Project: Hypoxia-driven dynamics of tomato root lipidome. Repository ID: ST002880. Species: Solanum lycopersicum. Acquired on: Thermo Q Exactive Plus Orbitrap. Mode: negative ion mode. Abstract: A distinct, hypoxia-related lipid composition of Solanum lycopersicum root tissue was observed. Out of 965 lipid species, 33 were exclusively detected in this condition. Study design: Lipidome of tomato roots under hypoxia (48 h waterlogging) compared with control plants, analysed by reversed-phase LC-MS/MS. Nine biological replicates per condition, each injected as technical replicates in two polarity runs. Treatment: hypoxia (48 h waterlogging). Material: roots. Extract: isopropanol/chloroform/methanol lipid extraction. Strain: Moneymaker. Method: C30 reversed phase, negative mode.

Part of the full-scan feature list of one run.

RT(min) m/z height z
1.81 362.876 8.9e4 -
1.81 383.223 6.6e4 -
1.81 115.940 6.3e4 -
1.83 131.914 3.8e5 -
1.83 416.321 3.2e5 -
1.83 295.228 1.1e5 -
1.83 281.176 8.2e4 -
1.83 195.930 6.6e4 -
1.86 291.160 3.5e5 -
1.86 128.927 2.0e5 -
1.86 474.263 1.8e5 1
1.86 101.923 1.6e5 -
1.86 299.223 7.1e4 -
1.86 442.257 7.0e4 -
1.86 393.104 5.8e4 -
1.86 107.925 5.5e4 -
1.86 217.108 5.0e4 -
1.86 167.070 4.8e4 -
1.88 148.918 2.8e5 -
1.88 146.927 2.5e5 -
1.88 144.928 1.3e5 -
1.88 158.909 9.1e4 -
1.88 144.927 8.9e4 -
1.88 116.886 7.9e4 -
1.88 391.125 5.8e4 -
1.88 132.872 5.3e4 -
1.88 101.929 4.9e4 -
1.88 595.289 4.7e4 -
1.91 194.929 1.5e5 -
1.91 144.865 9.8e4 -
1.91 157.983 4.9e4 -
1.94 146.938 1.6e5 -
1.94 144.866 1.2e5 -
1.94 380.093 1.1e5 -
1.94 112.945 1.1e5 -
1.94 112.998 8.6e4 -
1.94 116.932 8.5e4 -
1.94 188.100 8.0e4 -
1.94 158.990 6.7e4 -
1.94 116.923 6.7e4 -
1.94 127.002 6.3e4 -
1.94 327.180 5.1e4 -
1.96 360.974 2.6e5 1
1.96 134.921 2.6e5 -
1.96 358.976 2.3e5 -
1.96 314.968 1.6e5 -
1.96 144.916 1.2e5 -
1.96 292.164 7.0e4 -
1.96 346.145 6.8e4 -
1.96 116.969 6.7e4 -
1.96 159.041 6.6e4 -
1.96 132.917 5.7e4 -
1.99 115.915 1.8e5 -
1.99 127.039 9.0e4 -
1.99 235.170 5.0e4 -
2.02 115.925 8.3e4 -
2.05 150.980 6.7e4 -
2.05 362.068 5.7e4 -
2.07 150.990 7.4e4 -
2.07 205.839 4.9e4 -
2.15 215.868 4.7e4 -
2.20 341.233 5.4e4 -
2.23 441.253 3.1e5 -
2.26 293.212 1.3e5 -
2.26 287.904 8.7e4 -
2.26 129.935 7.2e4 -
2.26 426.265 7.0e4 -
2.28 485.279 1.4e5 -
2.28 666.060 1.2e5 -
2.28 251.148 7.3e4 -
2.28 116.931 6.9e4 -
2.28 472.270 5.0e4 -
2.31 438.263 1.2e5 1
2.31 207.836 5.5e4 -
2.34 526.315 1.3e5 1
2.36 130.928 4.2e5 -
2.36 529.304 1.3e5 1
2.36 433.181 7.9e4 1
2.36 667.062 6.3e4 -
2.36 191.919 5.6e4 -
2.36 389.270 5.5e4 -
2.39 573.332 6.0e4 -
2.42 250.145 3.6e5 -
2.42 144.917 1.1e5 -
2.42 116.886 6.8e4 -
2.47 243.196 7.9e4 -
2.50 112.980 6.7e4 -
2.50 147.926 5.5e4 -
2.50 163.039 4.7e4 -
2.52 571.289 2.5e5 1
2.52 197.856 9.1e4 -
2.52 389.179 5.9e4 -
2.52 125.005 4.9e4 -
2.55 144.928 1.2e5 -
2.55 116.931 7.3e4 -
2.55 197.807 5.0e4 -
2.58 383.187 1.7e5 1
2.60 163.896 1.9e5 -
2.60 165.893 6.8e4 -
2.60 112.998 6.4e4 -
2.65 297.244 5.3e4 -
2.68 269.212 9.0e4 -
2.71 113.023 1.5e5 -
2.71 115.959 1.4e5 -
2.71 299.096 1.4e5 -
2.71 144.979 9.7e4 -
2.74 446.083 5.9e4 -
2.74 143.936 5.2e4 -
2.76 190.920 1.9e5 -
2.76 115.915 1.5e5 -
2.76 146.930 1.2e5 -
2.76 144.865 1.1e5 -
2.76 144.927 7.0e4 -
2.76 163.921 6.6e4 -
2.76 301.160 5.6e4 -
2.76 132.872 4.9e4 -
2.79 483.273 8.7e4 -
2.79 187.926 8.6e4 -
2.79 335.912 5.3e4 -
2.81 112.998 1.2e5 -
2.81 172.097 6.4e4 -
2.81 205.839 5.9e4 -
2.81 261.134 4.9e4 -
2.84 115.915 1.7e5 -
2.87 144.917 1.1e5 -
2.92 344.093 1.7e5 -
2.92 585.304 9.0e4 -
2.95 277.875 6.9e4 -
2.97 257.908 3.0e5 -
2.97 101.940 2.8e5 -
2.97 190.928 1.9e5 -
2.97 301.904 9.7e4 -
2.97 201.849 7.2e4 -
2.97 119.931 6.7e4 -
2.97 371.886 6.0e4 -
2.97 158.892 5.2e4 -
3.00 115.880 1.4e5 -
3.00 174.925 9.9e4 -
3.00 219.175 5.0e4 -
3.03 144.928 1.1e5 -
3.08 144.979 1.0e5 -
3.08 241.913 9.3e4 -
3.11 115.960 1.5e5 -
3.11 513.332 7.8e4 -
3.16 144.928 1.2e5 -
3.16 112.998 7.8e4 -
3.19 159.040 5.1e4 -
3.21 399.127 1.5e5 -
3.21 115.878 1.5e5 -
3.21 144.865 9.1e4 -
3.21 112.945 8.4e4 -
3.21 428.130 8.1e4 -
3.21 158.981 6.6e4 -
3.24 226.978 1.5e5 -
3.24 116.924 1.0e5 -
3.27 558.102 4.8e4 -
3.32 572.384 1.9e5 -
3.32 112.980 7.7e4 -
3.35 115.915 1.3e5 -
3.35 299.202 1.2e5 -
3.35 112.946 7.7e4 -
3.35 116.887 6.2e4 -
3.35 497.289 5.3e4 -
3.35 489.277 4.9e4 -
3.37 444.125 3.8e5 1
3.37 566.346 1.1e5 -
3.37 345.207 6.6e4 -
3.37 629.127 4.8e4 -
3.40 159.040 5.6e4 -
3.48 484.331 3.9e5 -
3.48 115.878 1.4e5 -
3.48 718.430 8.0e4 -
3.48 478.294 7.8e4 -
3.48 257.212 5.5e4 -
3.50 219.071 2.6e5 -
3.50 339.233 1.3e5 -
3.50 473.283 1.2e5 -
3.50 971.682 8.4e4 -
3.50 633.268 6.6e4 -
3.50 634.267 6.3e4 -
3.50 204.151 5.2e4 -
3.50 323.885 5.0e4 -
3.53 466.294 4.4e5 -
3.53 266.184 3.7e5 -
3.53 417.876 3.2e5 1
3.53 217.854 1.9e5 -
3.53 244.848 1.8e5 -
3.53 293.870 1.6e5 1
3.53 260.899 1.5e5 -
3.53 295.228 1.1e5 -
3.53 219.161 1.1e5 -
3.53 214.859 1.0e5 -
3.53 335.912 9.9e4 -
3.53 415.881 8.7e4 -
3.53 234.820 8.4e4 -
3.53 299.776 8.0e4 -
3.53 219.192 6.2e4 -
3.53 556.352 5.7e4 -
3.53 150.939 5.1e4 -
3.53 401.881 4.8e4 -
3.56 219.184 2.0e5 -
3.56 601.362 7.3e4 1
3.56 112.989 6.1e4 -
3.56 203.936 4.9e4 -
3.58 524.299 1.3e5 1
3.58 289.846 4.8e4 -
3.61 219.164 3.3e5 -
3.61 341.857 3.0e5 -
3.61 219.166 2.6e5 -
3.61 219.279 2.3e5 1
3.61 219.068 1.8e5 1
3.61 219.157 7.1e4 -
3.61 159.029 4.7e4 -
3.64 513.310 3.5e5 1
3.64 557.359 2.5e5 1
3.64 340.860 1.5e5 -
3.64 343.852 1.4e5 -
3.64 112.998 5.8e4 -
3.64 135.901 4.8e4 -
3.66 557.336 1.5e5 -
3.66 295.867 6.1e4 -
3.66 409.236 5.7e4 -
3.66 580.362 5.1e4 -
3.69 112.980 5.1e4 -
3.72 146.938 1.8e5 -
3.72 228.853 9.6e4 -
3.72 205.839 7.5e4 -
3.72 112.980 7.1e4 -
3.72 126.018 5.4e4 -
3.72 215.868 5.0e4 -
3.77 100.925 4.4e5 -
3.77 115.915 1.5e5 -
3.84 144.918 9.5e4 -
3.84 116.887 6.4e4 -
3.87 115.879 1.4e5 -
3.87 213.918 1.3e5 -
3.87 467.297 1.2e5 -
3.87 144.865 1.0e5 -
3.87 112.988 7.2e4 -
3.90 144.928 1.2e5 -
3.90 181.889 5.1e4 -
3.92 179.891 1.4e5 -
3.97 131.914 3.3e5 -
3.97 371.886 6.3e4 -
4.03 112.946 6.9e4 -
4.05 115.915 1.6e5 -
4.05 116.924 1.2e5 -
4.05 144.916 1.1e5 -
4.05 245.849 5.1e4 -
4.08 115.960 1.2e5 -
4.08 144.867 7.9e4 -
4.10 144.979 1.1e5 -
4.10 132.972 4.9e4 -
4.13 130.928 4.1e5 -
4.13 119.923 1.4e5 -
4.13 158.981 6.8e4 -
4.15 115.878 1.4e5 -
4.15 116.931 8.1e4 -
4.15 112.998 7.2e4 -
4.15 132.927 5.6e4 -
4.20 145.049 4.5e5 -
4.20 144.918 9.8e4 -
4.20 112.988 8.6e4 -
4.20 112.980 7.6e4 -
4.20 158.967 6.7e4 -
4.20 137.891 6.6e4 -
4.23 100.925 5.3e5 -
4.23 144.867 9.4e4 -
4.23 112.946 7.6e4 -
4.23 550.145 5.0e4 1
4.28 115.915 1.6e5 -
4.28 115.880 1.4e5 -
4.28 144.916 1.3e5 -
4.28 116.887 6.4e4 -
4.31 158.968 7.5e4 -
4.31 377.143 6.9e4 -
4.33 422.140 1.1e5 -
4.33 115.925 7.5e4 -
4.33 158.981 6.7e4 -
4.33 159.041 5.2e4 -
4.33 144.931 5.1e4 -
4.33 132.917 4.8e4 -
4.36 100.925 4.5e5 -
4.36 271.228 3.1e5 1
4.36 115.960 1.4e5 -
4.53 365.237 5.6e4 -
4.55 144.916 1.0e5 -
4.55 115.880 8.3e4 -
4.58 115.915 1.5e5 -
4.58 197.807 1.4e5 -
4.58 112.998 1.1e5 -
4.58 321.814 8.0e4 -
4.58 319.817 6.9e4 -
4.58 205.839 5.9e4 -
4.58 207.836 5.8e4 -
4.58 261.134 5.6e4 -
4.61 737.397 2.5e5 1
4.61 116.034 1.1e5 -
4.61 127.039 6.9e4 -
4.61 196.854 4.9e4 -
4.63 327.127 1.3e5 -
4.66 372.125 1.5e5 1
4.71 116.886 7.3e4 -
4.74 165.893 5.4e4 -
4.76 111.007 6.4e4 -
4.76 116.923 5.8e4 -
4.87 129.018 1.5e5 -
4.87 127.039 7.5e4 -
4.90 144.928 1.1e5 -
4.90 116.924 9.6e4 -
4.90 144.918 9.0e4 -
4.90 132.872 4.7e4 -
4.92 568.362 1.3e5 1
4.92 193.931 1.0e5 -
4.92 112.998 5.4e4 -
4.94 144.916 1.1e5 -
4.94 214.909 6.3e4 -
5.02 100.924 4.5e5 -
5.05 160.892 9.6e4 -
5.05 116.924 7.0e4 -
5.10 285.244 6.0e4 -
5.10 471.333 5.0e4 -
5.12 115.960 1.4e5 -
5.12 144.979 9.7e4 -
5.12 490.786 8.0e4 -
5.14 480.310 1.3e5 1
5.21 112.988 9.2e4 -
5.24 116.969 7.6e4 -
5.24 132.928 5.1e4 -
5.26 130.928 4.4e5 -
5.26 115.959 1.5e5 -
5.26 115.926 5.4e4 -
5.26 132.972 4.8e4 -
5.29 132.927 5.7e4 -
5.31 116.968 7.6e4 -
5.33 112.988 1.1e5 -
5.33 112.980 9.0e4 -
5.35 779.407 2.2e5 1
5.40 115.879 1.4e5 -
5.40 127.039 1.0e5 -
5.40 144.866 8.6e4 -
5.40 380.161 6.9e4 -
5.46 112.998 5.8e4 -
5.48 226.978 3.3e5 -
5.48 116.931 7.5e4 -
5.48 132.927 5.7e4 -
5.48 383.259 5.0e4 -
5.51 112.945 1.3e5 -
5.51 349.242 1.1e5 -
5.51 144.065 1.1e5 -
5.51 158.909 1.0e5 -
5.51 491.784 8.3e4 1
5.51 132.899 8.2e4 -
5.51 158.980 7.1e4 -
5.51 158.983 5.7e4 -
5.51 375.275 5.3e4 -
5.51 496.973 4.9e4 -
5.53 117.924 2.2e5 -
5.53 113.023 1.8e5 -
5.53 158.968 1.3e5 -
5.53 112.980 1.3e5 -
5.53 158.969 1.2e5 -
5.53 158.981 1.2e5 -
5.53 159.039 1.0e5 -
5.53 498.970 5.3e4 -
5.53 489.788 4.8e4 -
5.56 424.156 4.4e5 1
5.56 379.158 3.2e5 -
5.56 279.233 1.1e5 -
5.56 112.946 9.5e4 -
5.56 340.236 7.1e4 -
5.56 158.911 6.9e4 -
5.56 158.990 5.5e4 -
5.56 576.989 4.9e4 -
5.58 112.988 1.2e5 -
5.61 159.041 6.9e4 -
5.61 112.998 6.0e4 -
5.64 100.945 5.1e4 -
5.66 313.239 1.7e5 1
5.66 113.024 1.0e5 -
5.69 386.140 9.3e4 -
5.69 341.142 8.3e4 -
5.72 194.035 1.3e5 -
5.74 176.912 2.3e5 -
5.77 408.335 1.1e5 -
5.77 159.982 6.2e4 -
5.79 118.925 3.7e5 -
5.79 265.144 2.3e5 1
5.79 115.916 1.4e5 -
5.79 112.980 1.1e5 -
5.82 100.924 4.9e5 -
5.82 115.915 1.7e5 -
5.82 132.927 5.2e4 -
5.82 132.917 4.9e4 -
5.85 115.878 1.2e5 -
5.85 116.886 7.4e4 -
5.85 158.892 5.0e4 -
5.90 116.924 1.0e5 -
5.92 299.259 6.1e4 -
5.98 457.317 6.8e4 -
